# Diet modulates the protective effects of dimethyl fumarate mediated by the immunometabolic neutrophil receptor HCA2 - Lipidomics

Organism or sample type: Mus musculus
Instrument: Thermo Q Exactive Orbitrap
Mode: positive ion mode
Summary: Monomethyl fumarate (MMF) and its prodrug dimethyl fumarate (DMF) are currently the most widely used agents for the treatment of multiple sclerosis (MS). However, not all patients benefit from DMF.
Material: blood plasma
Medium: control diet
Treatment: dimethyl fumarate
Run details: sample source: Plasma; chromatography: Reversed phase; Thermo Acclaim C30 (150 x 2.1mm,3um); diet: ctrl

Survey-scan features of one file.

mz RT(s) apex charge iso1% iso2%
1001.7515 1177 9.9e6 1 69 -
1700.3937 1177 3.8e6 1 123 -
937.7241 1177 3.6e6 1 50 -
861.6926 1177 3.3e6 1 60 69
911.7083 1177 2.4e6 1 65 -
887.7092 1177 2.2e6 1 74 -
1674.3776 1177 1.8e6 1 103 -
1847.5003 1177 1.2e6 - - -
839.6512 1177 1.2e6 - - -
519.4396 1177 1.1e6 - - -
859.7495 1177 1.1e6 - - -
711.5674 1177 9.7e5 - - -
495.4391 1177 7.3e5 - - -
1814.4314 1177 5.2e5 1 130 -
559.4704 1177 3.1e5 - - -
1726.4077 1180 6.8e6 1 125 -
941.6979 1180 6.5e6 1 57 -
521.4554 1180 4.5e6 1 36 -
1650.3801 1180 3.8e6 1 114 -
865.6650 1180 2.6e6 1 66 -
1721.4574 1180 2.3e6 1 124 -
1624.3649 1180 1.6e6 - - -
1046.8138 1180 1.0e6 1 95 -
1695.4425 1180 1.0e6 1 122 -
801.6953 1180 9.5e5 - - -
1764.4248 1180 8.6e5 1 126 -
984.6835 1180 6.6e5 - - -
1802.4371 1183 7.1e6 1 134 -
1879.4773 1183 4.9e6 - - -
1676.3951 1183 4.4e6 1 112 76
545.4556 1183 2.1e6 1 45 -
1671.4411 1183 1.7e6 1 109 74
964.7945 1183 1.4e6 1 45 -
1013.8105 1183 9.8e5 - - -
1129.6840 1183 9.5e5 1 78 -
1752.4255 1186 1.1e7 1 125 -
1829.4606 1186 9.6e6 - - -
1702.4108 1186 7.5e6 1 122 79
621.4869 1186 5.6e6 1 47 -
1823.5025 1186 5.5e6 - - -
